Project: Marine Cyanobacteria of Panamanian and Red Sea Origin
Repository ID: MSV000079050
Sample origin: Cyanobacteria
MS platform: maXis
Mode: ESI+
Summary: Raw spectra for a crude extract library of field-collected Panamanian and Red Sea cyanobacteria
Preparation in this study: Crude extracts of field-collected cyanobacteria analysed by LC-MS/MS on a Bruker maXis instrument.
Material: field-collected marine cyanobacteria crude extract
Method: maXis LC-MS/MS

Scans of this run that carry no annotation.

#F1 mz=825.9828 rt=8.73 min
strong (>30%): 825.988
medium (5-30%): 150.118 191.104 212.149 295.199 297.167 309.181 326.678 328.226 356.305 386.227 408.227 409.270 454.759 455.277 468.278 486.285 487.274 495.792 496.291 562.846 567.364 608.349 610.868 676.406 744.141 748.444 762.960 763.482 773.970 782.961 783.467 783.963 784.460 814.491 814.995

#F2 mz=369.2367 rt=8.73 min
strong (>30%): 152.052 369.240
medium (5-30%): 119.086 143.087 150.036 151.046 163.152 175.141 178.070 181.158 184.115 186.015 187.012 200.028 212.130 216.089 218.096 227.205 297.005 311.295 351.281 367.220

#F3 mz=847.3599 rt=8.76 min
strong (>30%): 135.080 173.096 191.107 829.350
medium (5-30%): 133.064 133.087 134.072 136.082 147.081 149.023 161.098 174.097 175.109 192.108 209.116 223.060 247.127 267.136 305.153 323.162 339.118 341.171 371.194 489.185 490.202 506.218 531.270 563.362 681.341 697.309 830.358 831.357 843.964 844.492 845.461 847.369

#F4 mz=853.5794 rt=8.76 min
strong (>30%): 853.583
medium (5-30%): 135.079 136.083 149.022 173.103 191.108 225.965 248.985 397.190 536.739 596.341 836.742 838.463 849.663 851.951
weak (<5%): 563.369 663.394 849.380 850.654

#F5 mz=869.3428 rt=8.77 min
strong (>30%): 869.350
medium (5-30%): 191.104 192.110 490.183 562.846 563.354 866.401
weak (<5%): 107.086 324.178 361.240 397.131 543.873 835.507 866.336 867.344

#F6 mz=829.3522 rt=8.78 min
strong (>30%): 173.097 191.106 825.487 825.987 826.490 827.545 829.354
medium (5-30%): 133.062 135.081 161.095 174.100 175.105 192.107 323.164 344.171 384.217 408.217 410.221 456.253 456.759 468.283 486.283 487.299 562.857 563.379 604.338 629.854 663.333 676.929 703.457 767.459 782.961 783.457 795.527 796.220 826.984

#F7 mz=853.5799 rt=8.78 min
strong (>30%): 853.586
medium (5-30%): 191.106 850.630
weak (<5%): 144.004 162.097 173.086 193.110 206.119 209.114 210.122 342.189 468.275 491.203 544.372 562.855 563.351 569.311 592.380 814.485 849.370 849.606 849.647 851.579

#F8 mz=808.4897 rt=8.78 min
strong (>30%): 454.273 495.793 808.496
medium (5-30%): 133.085 155.108 183.099 184.067 298.097 305.207 326.182 355.285 382.185 438.259 438.769 439.273 448.757 454.768 486.282 496.294 589.894 610.892 611.408 614.415 647.318 703.440 746.994 748.954 762.963 773.543 798.488 804.378 804.516 804.619 805.466 805.604 806.481

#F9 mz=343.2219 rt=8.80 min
strong (>30%): 343.225
medium (5-30%): 170.107 215.139 299.200 341.179
weak (<5%): 117.070 133.089 143.087 161.094 169.097 183.112 193.050 237.170 341.248

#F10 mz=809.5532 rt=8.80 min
strong (>30%): 454.276 470.254 486.285 495.792 809.557
medium (5-30%): 100.111 128.108 191.105 198.110 253.166 260.157 298.169 303.183 308.193 326.186 386.231 389.734 438.261 440.269 454.774 471.256 496.296 519.306 596.879 597.364 610.872 626.892 703.435 721.462 747.949 748.970 762.960 763.467 798.486 798.985 807.986

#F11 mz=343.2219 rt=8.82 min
strong (>30%): 343.224
medium (5-30%): 91.054 105.072 119.086 129.070 131.085 142.075 149.128 169.097 173.135 175.158 183.071 282.154 310.272 341.184
weak (<5%): 137.089 143.085 157.098 161.107 187.114 190.041 190.127 299.203 302.207 341.267

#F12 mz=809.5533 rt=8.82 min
strong (>30%): 486.281 809.560
medium (5-30%): 100.111 128.106 191.107 253.167 260.156 297.185 303.179 311.197 312.187 313.694 326.185 384.214 386.227 438.263 438.766 454.274 454.772 470.253 471.260 495.790 496.293 511.801 597.393 610.879 611.374 703.450 749.462 762.964 763.465 763.966 798.484 798.986 805.603 807.470

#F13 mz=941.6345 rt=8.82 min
strong (>30%): 941.637
medium (5-30%): 539.262 563.353 571.326 572.348 937.685 938.669
weak (<5%): 156.110 562.854 939.580

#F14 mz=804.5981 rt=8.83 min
strong (>30%): 133.085 470.253 804.604
medium (5-30%): 131.071 137.099 167.186 177.112 223.164 282.197 293.139 326.187 326.698 375.715 412.268 424.240 447.275 460.789 471.258 486.284 512.282 562.853 562.895 563.348 563.849 571.830 591.360 651.411 698.989 710.421 756.452 756.962 791.472

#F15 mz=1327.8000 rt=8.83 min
strong (>30%): 308.194 351.192 352.193 478.287 531.351 575.344 576.347 607.369 608.377 1323.792 1324.779 1327.805
medium (5-30%): 92.056 140.108 265.156 268.151 309.218 346.249 386.227 390.232 450.294 451.290 479.296 510.317 511.325 532.358 577.336 578.350 609.371 610.385 660.926 671.400 703.441 704.419 825.996 1325.780

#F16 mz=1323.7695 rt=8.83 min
strong (>30%): 351.191 575.343 576.345 607.369 1323.779
medium (5-30%): 140.108 186.115 268.155 308.197 326.236 346.248 349.275 350.201 352.199 354.199 390.238 450.295 451.300 476.282 478.294 531.354 549.325 550.358 563.849 571.825 581.348 582.338 608.372 609.373 610.374 612.373 671.404 690.409 703.445 1195.389 1238.711

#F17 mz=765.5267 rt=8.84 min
strong (>30%): 765.531
weak (<5%): 206.127 211.091 343.209 367.187 367.222 455.235 469.270 562.859 581.828 604.441 610.809 761.587 762.586 762.974 763.585

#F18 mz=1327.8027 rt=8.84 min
strong (>30%): 351.194 478.291 531.349 575.341 607.371 1323.775 1324.776 1327.809
medium (5-30%): 168.098 194.115 268.156 308.196 309.195 326.248 346.249 348.265 352.194 450.298 479.297 503.376 510.320 532.358 533.374 576.342 577.354 608.370 609.373 610.383 671.413 690.402 691.425 703.455 704.421 1238.728 1239.722 1325.792

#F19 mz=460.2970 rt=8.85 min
strong (>30%): 351.197 460.300
medium (5-30%): 125.083 133.087 147.046 166.087 184.128 188.100 199.127 210.111 229.121 276.163 289.162 295.094 320.184 351.702 352.199 362.225 396.267 399.139 428.287 446.307 457.291 457.357 457.800 458.288 458.321
weak (<5%): 437.235

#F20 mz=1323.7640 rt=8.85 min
strong (>30%): 351.192 575.343 607.370 608.368 1323.779
medium (5-30%): 144.068 168.098 198.111 242.141 266.225 268.153 308.198 347.266 352.199 390.235 450.286 450.330 451.296 478.293 479.290 481.310 531.362 532.354 533.345 550.342 575.207 576.347 577.354 609.375 671.414 690.404 691.400 703.428 704.427 1238.740 1240.761

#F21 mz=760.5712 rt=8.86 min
strong (>30%): 760.579
medium (5-30%): 133.084 134.089 143.106 273.177 311.261 405.289 432.245 483.563 485.331 547.335 562.859 563.342 701.343 743.531 758.346 758.510 758.983

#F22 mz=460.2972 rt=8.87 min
strong (>30%): 351.199 460.303
medium (5-30%): 95.091 133.083 144.088 188.099 221.140 231.183 232.130 257.192 307.165 351.705 457.300 457.817 458.288 458.328
weak (<5%): 159.114 211.205 254.135 341.183 359.174 398.160 443.358 458.406

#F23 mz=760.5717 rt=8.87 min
strong (>30%): 760.579
medium (5-30%): 131.079 133.085 184.066 265.153 331.121 385.227 388.250 435.328 547.326 555.355 584.281 715.416 743.547 756.425 758.495

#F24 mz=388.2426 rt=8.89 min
strong (>30%): 388.245
medium (5-30%): 176.108 194.113 341.180
weak (<5%): 106.077 120.080 121.101 122.104 134.104 147.113 148.111 149.097 161.061 166.121 167.108 177.120 214.181 216.101 219.092 233.064 240.250 267.161 271.145 276.118 319.237 331.148 342.175 375.300 385.178 386.234

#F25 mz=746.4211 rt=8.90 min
strong (>30%): 547.332 746.426
medium (5-30%): 133.086 183.149 243.216 251.054 259.163 323.094 328.114 361.236 381.205 385.188 388.245 414.230 441.260 460.375 494.292 510.110 533.331 539.272 548.337 549.339 551.277 554.274 558.306 567.268 586.279 590.297 596.749 603.790 620.335 622.341 652.357 726.919 743.453 744.552

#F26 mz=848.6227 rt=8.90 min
strong (>30%): 848.623
medium (5-30%): 116.067 133.086 134.091 177.114 191.103 215.135 341.178 477.214 516.309 586.778 635.377 668.226 751.528 808.996 825.462 844.492 844.983 845.477 846.128 846.553 847.002

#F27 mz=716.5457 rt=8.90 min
strong (>30%): 716.550
medium (5-30%): 133.085 157.050 177.113 212.145 225.076 235.166 265.166 288.787 307.186 341.180 354.268 355.275 361.221 362.235 388.248 395.221 398.259 402.265 475.735 503.304 504.313 699.447 699.520 701.325 713.396 713.479 714.401 714.493

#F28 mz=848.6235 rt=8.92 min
strong (>30%): 848.627
medium (5-30%): 133.088 137.098 177.109 191.103 195.115 209.116 281.101 300.261 342.183 365.159 367.137 423.728 468.267 532.293 558.212 635.372 637.364 682.361 807.986 843.980 844.474 846.018
weak (<5%): 695.415

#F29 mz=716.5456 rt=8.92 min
strong (>30%): 716.551
medium (5-30%): 106.073 133.084 177.114 178.119 191.103 217.132 239.163 303.240 304.300 341.179 342.285 355.175 361.241 367.210 377.190 377.256 381.144 387.184 391.256 395.253 398.269 399.214 431.691 455.247 474.790 503.304 504.315 522.264 525.296 571.297 611.472 700.524 713.394 714.161 714.470

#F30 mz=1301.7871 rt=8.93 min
strong (>30%): 242.137 452.273 484.303 549.323 581.354
medium (5-30%): 114.087 142.086 219.015 243.143 308.193 309.196 325.173 326.180 357.203 358.213 390.231 453.278 485.301 486.292 550.334 582.358 583.363 671.425 703.437 722.463 747.479 1299.703 1301.789
weak (<5%): 704.448

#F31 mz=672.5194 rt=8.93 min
strong (>30%): 670.377 672.523
medium (5-30%): 140.105 173.099 177.111 184.076 185.126 205.169 208.073 217.150 247.174 295.198 311.201 325.171 343.223 348.211 352.718 353.212 357.148 359.190 361.235 365.192 371.238 395.261 437.757 443.353 447.245 451.785 456.287 459.282 492.308 628.348 645.321 670.491 670.875 670.993

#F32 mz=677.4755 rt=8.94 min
strong (>30%): 677.479
medium (5-30%): 343.222
weak (<5%): 114.088 135.077 167.075 170.044 213.121 241.151 302.202 310.141 317.172 319.224 329.213 335.186 341.184 344.224 351.188 351.219 355.283 361.244 363.261 365.216 388.251 396.257 402.166 402.742 443.350 461.278 509.790 559.347 578.517 662.890 673.522 673.878 674.528 675.319

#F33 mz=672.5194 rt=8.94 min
strong (>30%): 459.280 672.524
medium (5-30%): 133.087 156.102 177.117 182.117 210.116 273.189 282.076 307.196 317.181 327.213 335.201 343.222 344.227 347.195 347.250 351.658 354.213 355.276 385.232 397.194 409.269 468.284 514.792 514.823 556.313 572.838 582.883 651.265 655.491 656.425 669.487 670.378 670.475 670.877

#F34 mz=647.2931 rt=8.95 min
strong (>30%): 343.224 647.296
medium (5-30%): 100.115 114.090 142.083 146.124 156.108 171.128 186.114 305.195 326.193 333.139 341.175 342.196 345.239 357.198 416.131 439.765 440.291 452.277 484.306 562.853 563.360 568.685 644.170 644.361 644.500 645.405
weak (<5%): 325.177 344.230 371.252 629.390 635.374

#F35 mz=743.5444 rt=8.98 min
strong (>30%): 133.086 547.332
medium (5-30%): 105.070 122.063 175.096 221.138 268.072 276.077 285.128 294.091 309.186 317.178 352.131 368.152 381.208 385.236 396.230 397.238 404.313 429.268 503.303 509.261 548.333 588.308 618.330 620.338 621.358 650.333 652.365 684.388 685.400 686.378 714.393 716.412 740.453 743.547

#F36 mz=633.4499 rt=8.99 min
strong (>30%): 633.453
weak (<5%): 138.102 169.123 191.108 213.127 303.199 317.177 335.187 337.269 416.251 533.246 535.270 561.240 562.237 575.424 606.346 606.413 630.386 630.511 631.278 631.451

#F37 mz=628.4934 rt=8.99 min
strong (>30%): 415.255 628.499
medium (5-30%): 105.069 130.899 133.083 173.094 177.114 218.106 221.139 228.234 283.167 317.179 323.193 325.182 327.190 335.190 335.684 416.253 457.227 577.441 604.404 607.292 625.253 625.358

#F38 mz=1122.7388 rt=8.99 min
strong (>30%): 1122.743
medium (5-30%): 632.298 815.501 1119.750 1120.748
weak (<5%): 201.133 814.472

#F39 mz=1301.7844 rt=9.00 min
strong (>30%): 242.139 452.275 549.331 581.355 582.355
medium (5-30%): 142.086 156.147 194.114 243.138 243.174 296.189 308.196 325.172 326.178 326.246 337.775 357.199 453.282 454.274 484.300 549.261 550.331 551.333 580.350 581.424 664.395 703.435 704.459 818.507 932.804 946.601 1301.801
weak (<5%): 114.100 295.163 486.305 583.362

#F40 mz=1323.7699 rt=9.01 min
strong (>30%): 1323.776
medium (5-30%): 1238.724 1239.728
weak (<5%): 114.093 195.139 209.079 217.188 242.152 325.170 412.276 549.329 581.352 582.351 652.313 665.389 670.361 726.426 872.449 1240.731 1291.760 1320.791 1321.726
